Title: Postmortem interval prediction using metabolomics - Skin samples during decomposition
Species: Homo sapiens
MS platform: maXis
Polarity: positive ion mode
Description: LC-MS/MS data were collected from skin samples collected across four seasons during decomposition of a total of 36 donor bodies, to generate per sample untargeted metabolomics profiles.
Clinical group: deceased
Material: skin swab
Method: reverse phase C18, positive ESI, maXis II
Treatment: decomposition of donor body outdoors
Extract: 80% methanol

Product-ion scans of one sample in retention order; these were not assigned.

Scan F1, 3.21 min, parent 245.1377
163.008 90
163.110 83
173.101 59
183.093 73
184.142 82
185.173 65
198.190 78
210.112 72
227.134 100
239.058 62

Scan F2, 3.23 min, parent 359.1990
105.036 16
121.089 18
128.125 15
163.076 100
179.184 17
193.108 18
211.142 23
226.148 15
322.183 18
359.198 75

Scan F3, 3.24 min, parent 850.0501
123.085 11
167.074 9
256.965 14
339.137 9
541.967 11
543.936 13
675.993 16
807.888 14
807.995 100
808.994 14

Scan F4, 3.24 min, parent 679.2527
295.121 8
336.187 4
337.106 34
338.104 6
365.060 7
365.136 100
366.123 9
366.142 13
367.161 7
597.946 5

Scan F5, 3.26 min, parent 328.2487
125.104 23
163.067 32
163.100 23
167.103 22
225.096 27
270.206 43
273.184 24
284.958 23
312.149 28
328.247 100

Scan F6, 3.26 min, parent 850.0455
181.040 11
266.882 11
276.969 11
325.192 11
339.945 10
675.946 11
807.872 21
808.004 100
808.969 29
850.054 30

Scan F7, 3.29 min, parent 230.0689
105.031 100
106.036 34
149.054 46
150.058 65
179.004 64
180.007 15
197.011 54
212.103 37
213.099 16
215.014 87

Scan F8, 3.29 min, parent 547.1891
181.052 11
233.072 17
235.086 4
337.102 100
338.089 6
338.113 12
339.118 5
339.219 4
343.091 5
495.122 5

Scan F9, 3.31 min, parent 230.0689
100.074 26
105.035 100
149.057 58
150.066 24
179.004 47
181.031 21
197.008 35
215.002 37
215.027 28
217.026 20

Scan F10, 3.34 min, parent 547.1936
233.077 18
267.147 3
337.010 4
337.038 6
337.103 100
337.181 4
338.104 17

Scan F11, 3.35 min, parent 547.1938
181.049 4
233.081 23
241.081 4
289.091 3
294.169 5
321.129 4
336.995 4
337.106 100
338.104 10
373.170 3

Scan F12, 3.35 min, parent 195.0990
84.055 8
91.060 8
121.090 16
167.110 8
189.044 8
195.099 100

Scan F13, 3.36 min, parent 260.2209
99.081 56
111.057 58
143.074 75
187.116 45
187.131 52
190.085 47
227.121 71
243.159 100
247.077 63
248.075 58

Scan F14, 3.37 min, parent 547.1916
233.079 15
335.124 4
335.183 4
337.014 3
337.105 100
338.106 23
339.110 7

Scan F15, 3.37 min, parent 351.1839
193.073 49
205.138 40
211.056 52
217.054 42
235.118 42
261.087 41
313.222 46
333.176 85
335.186 100
349.181 43

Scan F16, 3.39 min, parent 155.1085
93.074 16
105.037 28
107.089 20
109.102 100
111.086 29
119.080 25
128.992 28
131.971 18
137.095 26
140.034 15

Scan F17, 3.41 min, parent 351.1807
97.063 67
147.079 98
155.086 70
160.991 68
191.078 75
235.091 92
236.098 71
332.213 78
334.206 100
349.151 74

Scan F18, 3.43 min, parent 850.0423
339.231 9
348.961 9
525.274 10
675.959 15
675.986 14
807.863 16
808.008 100
808.932 11
808.982 17
850.050 61

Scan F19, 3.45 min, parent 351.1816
102.063 48
109.069 57
193.070 52
229.091 61
235.094 100
314.205 53
333.205 68
334.171 53
335.193 51
349.178 77

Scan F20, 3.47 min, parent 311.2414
112.067 8
112.086 41
125.097 6
155.083 6
292.067 6
293.174 6
294.228 7
307.049 6
309.152 11
311.242 100

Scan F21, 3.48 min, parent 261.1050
179.104 100
189.148 64
207.119 57
243.091 67
259.131 84

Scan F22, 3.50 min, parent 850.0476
232.140 10
237.971 12
275.154 11
393.226 11
543.959 11
563.975 14
675.952 14
807.990 100
808.970 23
809.005 29

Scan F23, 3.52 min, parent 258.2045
139.118 16
144.102 21
147.115 11
197.071 16
199.078 17
202.126 12
212.198 17
223.136 15
244.024 9
258.203 100

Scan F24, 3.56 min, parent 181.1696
121.100 4
123.039 5
123.085 4
138.983 8
163.151 7
181.173 100

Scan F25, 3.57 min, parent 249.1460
119.002 9
128.084 10
155.104 9
159.878 5
160.077 12
165.027 15
189.108 3
202.099 9
207.144 10
249.145 100

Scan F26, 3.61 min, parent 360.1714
95.088 17
113.067 17
113.094 14
119.044 14
138.131 16
163.073 100
164.081 23
296.198 15
342.143 15
358.198 18

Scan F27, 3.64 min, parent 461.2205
197.061 28
211.076 86
225.092 27
249.137 18
281.116 28
281.148 100
282.148 29
293.151 18
299.164 44
459.279 22

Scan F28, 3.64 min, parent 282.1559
197.054 29
211.072 83
212.077 37
225.084 40
235.221 57
247.243 30
263.214 100
264.224 32
265.172 35
282.159 73

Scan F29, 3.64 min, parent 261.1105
177.084 18
212.215 67
213.185 100
213.210 81
227.926 69
229.086 92
243.128 26

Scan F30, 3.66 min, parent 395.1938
95.065 80
179.069 81
209.125 81
243.171 67
244.127 72
265.172 70
281.133 100
343.202 83
385.127 73
393.135 83

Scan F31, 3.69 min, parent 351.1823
105.071 23
129.047 23
167.108 24
168.093 22
298.162 23
331.188 23
331.230 22
349.152 31
349.196 77
351.184 100

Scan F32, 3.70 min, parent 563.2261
199.144 12
249.105 17
250.117 11
264.135 10
337.103 100
337.201 11
338.102 31
353.144 12
377.091 11
446.270 9

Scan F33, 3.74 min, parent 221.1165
125.084 11
161.095 7
185.121 8
203.075 9
221.114 100

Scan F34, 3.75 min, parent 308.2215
99.079 12
203.099 13
221.080 14
273.126 13
274.166 16
276.132 12
290.207 46
291.186 15
292.189 13
308.218 100

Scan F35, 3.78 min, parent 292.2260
119.081 62
136.071 59
160.998 71
170.128 79
171.112 71
190.094 100
199.112 77
231.197 77
273.179 61
275.173 62

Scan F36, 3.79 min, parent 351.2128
123.118 4
125.055 4
159.121 4
165.131 4
223.079 4
234.062 5
237.167 4
349.165 6
349.200 14
351.209 100

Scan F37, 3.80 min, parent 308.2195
102.089 59
161.102 68
161.137 60
167.056 53
200.107 56
246.154 82
273.197 69
290.214 82
291.185 100
293.181 58

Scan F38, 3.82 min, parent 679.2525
287.165 6
335.184 12
337.103 54
338.107 18
351.204 9
363.126 5
365.080 15
365.133 100
365.198 18
366.136 30

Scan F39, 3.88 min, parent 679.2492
289.143 6
335.184 7
337.107 39
338.110 10
363.183 8
365.053 5
365.134 100
366.139 25
367.147 7
383.105 6

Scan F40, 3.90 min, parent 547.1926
169.076 6
225.053 6
233.055 8
233.081 14
330.187 6
330.260 6
335.181 6
337.100 100
338.105 20
432.288 8

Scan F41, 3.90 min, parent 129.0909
128.115 23
129.017 19
129.090 100
129.143 7
129.169 8

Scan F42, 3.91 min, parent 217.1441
93.067 42
105.037 46
135.109 53
147.083 59
153.129 100
163.110 51
181.123 54
199.109 55
212.932 44
215.008 64

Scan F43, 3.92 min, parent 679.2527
191.076 6
337.031 5
337.102 68
338.079 5
338.105 9
365.076 9
365.133 100
366.138 21
366.197 8
367.129 6

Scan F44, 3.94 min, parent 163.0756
89.058 46
103.056 30
104.986 36
105.029 100
106.026 42

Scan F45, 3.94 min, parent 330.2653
149.059 100
149.092 34
158.154 85
172.107 39
172.136 40
202.144 58
268.208 47
295.226 33
312.264 33
328.172 34

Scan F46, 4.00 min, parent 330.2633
109.101 26
149.057 60
170.117 82
171.127 12
188.098 11
188.127 72
295.196 22
312.262 25
313.256 19
330.259 100

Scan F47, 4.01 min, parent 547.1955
233.056 9
233.080 11
236.066 5
244.151 5
321.124 5
337.106 100
338.105 14
365.144 5
529.296 5
547.189 5

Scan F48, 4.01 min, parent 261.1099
225.098 8
261.108 100

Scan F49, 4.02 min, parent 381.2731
91.049 74
99.038 79
199.121 57
237.112 80
273.013 60
283.163 60
293.165 68
311.042 63
379.165 58
379.259 100

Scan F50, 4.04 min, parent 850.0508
227.935 10
245.937 9
431.956 9
451.940 10
655.947 9
675.930 10
693.968 12
807.990 100
808.990 16
850.046 45

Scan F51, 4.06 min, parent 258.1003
105.031 70
106.038 24
160.997 18
163.073 93
164.080 61
181.125 19
197.011 51
211.004 17
215.022 100
240.167 19

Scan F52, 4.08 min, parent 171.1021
80.053 20
94.074 27
97.107 32
99.048 28
101.020 19
109.098 22
111.044 31
142.061 30
149.123 54
171.099 100

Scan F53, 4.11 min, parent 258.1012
105.033 100
117.095 32
160.991 45
163.078 40
164.084 55
197.007 40
209.063 25
215.023 50
240.129 25
258.099 80

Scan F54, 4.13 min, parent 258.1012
160.987 31
163.075 26
164.076 34
170.114 37
197.013 23
215.023 51
240.125 31
240.192 100
241.208 15
258.103 37

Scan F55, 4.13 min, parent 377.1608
160.991 40
178.998 21
197.015 31
215.022 34
258.100 100
259.111 14
277.074 16
295.086 42
313.097 28
319.052 13

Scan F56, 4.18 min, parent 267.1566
109.098 15
137.125 11
155.106 25
164.155 11
173.136 11
185.120 12
203.169 11
247.099 11
265.135 11
267.155 100

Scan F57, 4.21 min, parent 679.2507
337.104 67
338.104 17
346.257 9
351.201 10
353.224 12
365.136 100
366.097 10
366.136 26
367.194 8
443.152 8

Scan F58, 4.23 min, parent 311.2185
135.111 68
189.109 70
210.205 68
227.162 84
275.203 100
293.190 76
293.213 70
294.211 68
295.188 68
309.262 82

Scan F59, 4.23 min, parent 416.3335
93.064 27
130.051 29
151.110 25
203.078 25
230.219 37
246.187 29
314.233 26
398.212 26
414.238 25
416.328 100

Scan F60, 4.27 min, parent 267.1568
153.066 67
155.111 76
177.124 83
189.150 81
196.137 100
204.146 76
209.102 83
251.079 86
251.147 57
251.209 86

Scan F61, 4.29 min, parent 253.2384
90.983 5
112.086 100
113.088 7
115.078 9
136.082 5
163.033 6
163.078 6
237.077 7
237.100 5
253.236 97

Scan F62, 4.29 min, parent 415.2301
97.106 11
125.092 32
130.120 18
179.110 10
227.091 12
227.123 11
397.223 14
413.187 10
413.279 15
415.226 100

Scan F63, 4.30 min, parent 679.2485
129.073 7
233.135 7
241.100 6
337.099 75
338.104 16
351.182 7
365.073 7
365.134 100
366.137 24
367.142 8

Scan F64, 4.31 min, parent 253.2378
90.000 5
99.084 6
112.054 7
112.087 100
113.082 7
115.076 25
125.123 4
215.011 6
237.121 5
253.239 97

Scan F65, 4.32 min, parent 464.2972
155.065 3
168.067 100
169.065 14
203.169 3
252.140 8
278.076 4
407.172 3
446.294 5
461.243 3
464.300 23

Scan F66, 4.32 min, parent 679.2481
184.156 5
337.070 9
337.104 37
338.107 7
348.168 5
365.040 6
365.137 100
366.133 24
367.141 6
367.204 5

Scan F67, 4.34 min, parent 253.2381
87.045 10
95.091 21
99.082 12
112.090 52
115.071 11
129.087 9
139.120 17
153.017 11
237.132 20
253.235 100

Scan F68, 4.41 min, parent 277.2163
151.111 43
177.149 44
180.112 48
207.132 41
219.094 35
233.130 71
235.047 56
257.192 47
259.159 69
259.212 100

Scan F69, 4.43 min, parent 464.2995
168.026 4
168.064 100
169.064 12
170.079 12
277.219 11
292.174 11
292.197 8
430.252 6
462.309 8
464.297 29

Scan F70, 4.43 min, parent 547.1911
207.137 9
208.107 9
233.083 14
307.134 8
337.042 14
337.100 100
338.109 24
365.121 10
375.183 8
455.297 8

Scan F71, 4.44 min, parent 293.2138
105.071 62
139.082 44
163.111 56
171.096 44
225.157 49
251.119 46
275.200 100
277.184 43
277.216 98
291.191 46

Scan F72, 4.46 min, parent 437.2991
105.060 50
163.070 53
203.110 55
228.072 49
390.289 58
418.223 47
420.252 53
435.161 46
435.231 98
435.277 100

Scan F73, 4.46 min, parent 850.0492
201.125 9
244.062 8
245.938 8
248.919 10
299.952 10
331.153 8
675.967 28
808.001 100
809.011 28
850.041 30

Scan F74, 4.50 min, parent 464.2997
168.057 4
189.078 11
260.146 5
260.168 9
279.227 8
414.260 8
432.191 11
432.271 100
433.271 27
434.276 6

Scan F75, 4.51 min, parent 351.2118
93.074 42
165.120 45
175.110 47
183.223 34
215.151 35
310.118 37
318.071 48
335.157 37
349.196 100
349.297 40

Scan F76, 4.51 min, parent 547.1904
233.076 15
335.178 9
337.041 9
337.103 100
338.093 12
338.106 14
341.160 7
453.262 6
545.270 8
545.301 8

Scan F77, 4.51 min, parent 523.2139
196.111 58
281.149 52
311.126 48
428.254 50
463.150 73
463.191 79
486.200 49
489.236 52
521.283 100
521.312 93

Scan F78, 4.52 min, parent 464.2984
168.062 4
169.074 6
170.081 15
189.077 11
260.154 6
267.169 4
279.218 4
430.243 5
432.271 100
433.285 20

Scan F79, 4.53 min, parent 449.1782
183.078 8
231.127 11
233.077 13
245.142 15
295.226 6
333.093 22
429.235 10
447.233 17
447.283 10
449.174 100

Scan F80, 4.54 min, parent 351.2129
114.091 23
159.082 23
163.066 28
203.147 23
207.104 24
320.665 25
321.113 24
349.198 81
349.304 23
351.209 100

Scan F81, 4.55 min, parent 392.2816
102.092 65
125.089 53
207.058 54
228.124 61
244.068 54
250.105 61
259.148 58
344.154 67
375.266 100
390.266 90

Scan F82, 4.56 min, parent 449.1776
211.146 20
233.090 20
267.128 14
305.135 16
333.064 16
356.255 15
428.283 14
447.014 16
447.223 29
449.173 100

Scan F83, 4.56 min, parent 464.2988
139.038 7
148.994 7
161.134 7
168.065 24
169.069 31
170.083 100
171.086 14
277.220 21
432.277 8
464.298 37

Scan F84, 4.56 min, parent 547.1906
201.125 9
227.117 10
233.050 11
239.104 11
335.179 11
337.097 100
338.084 14
338.107 19
529.351 10
545.356 9

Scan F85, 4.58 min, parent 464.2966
153.052 24
169.074 36
170.080 100
176.065 17
177.049 18
249.165 18
265.122 22
319.152 20
432.276 55
462.289 21

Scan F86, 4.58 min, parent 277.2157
95.083 70
107.050 62
107.087 93
135.116 71
161.132 72
168.060 100
204.087 62
213.122 90
231.172 94
240.168 62

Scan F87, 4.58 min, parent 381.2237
125.108 20
193.158 19
194.116 18
196.175 19
226.139 24
335.071 17
335.203 16
379.181 33
379.222 20
381.226 100

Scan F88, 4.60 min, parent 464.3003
168.069 7
169.073 6
170.081 17
189.078 4
236.118 5
237.072 5
260.163 8
319.153 15
432.272 100
433.274 18

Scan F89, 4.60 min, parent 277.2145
93.068 19
95.090 27
107.085 24
131.059 17
160.053 27
181.145 22
233.134 16
237.063 20
259.165 20
277.212 100

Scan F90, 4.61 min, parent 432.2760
99.084 16
145.037 14
175.064 15
287.139 14
301.138 18
319.116 18
416.232 14
417.202 15
430.268 16
432.274 100

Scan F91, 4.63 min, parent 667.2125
266.161 5
335.230 5
337.102 50
338.101 7
350.203 4
351.212 7
352.981 5
353.020 5
353.098 100
354.091 13

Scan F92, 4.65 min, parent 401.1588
109.068 19
164.050 19
191.070 25
227.138 17
245.076 22
319.178 17
345.243 17
383.190 18
399.292 20
401.156 100

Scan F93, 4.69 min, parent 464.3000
168.062 34
169.072 63
170.081 100
245.078 29
277.211 21
292.159 9
364.210 16
365.202 10
432.282 55
433.279 25

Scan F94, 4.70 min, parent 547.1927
125.096 8
233.076 25
237.162 8
261.105 15
337.100 100
338.198 8
387.196 9
415.264 9
423.059 9
531.325 8

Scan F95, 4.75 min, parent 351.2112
128.079 32
155.102 36
183.104 31
208.175 30
249.072 32
281.224 43
333.196 51
333.290 45
349.195 45
351.214 100

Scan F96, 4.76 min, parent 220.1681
99.049 20
105.072 100
122.093 82
123.106 15
161.097 16
177.042 20
178.991 29

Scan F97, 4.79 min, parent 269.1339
115.059 45
123.106 45
124.125 50
149.130 53
180.052 43
184.022 46
233.159 50
235.201 46
251.198 100
252.202 60

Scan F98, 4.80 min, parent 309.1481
99.046 4
137.051 4
162.067 8
177.086 4
185.096 4
235.070 7
263.196 4
277.120 5
291.195 11
309.149 100

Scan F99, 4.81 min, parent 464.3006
95.090 5
168.063 5
169.071 5
170.077 18
247.122 12
277.221 5
347.105 12
432.274 100
433.278 19
462.288 8

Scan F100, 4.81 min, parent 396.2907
91.019 5
105.072 7
107.084 5
123.047 5
195.096 5
278.150 6
297.102 5
339.106 6
358.228 6
396.293 100
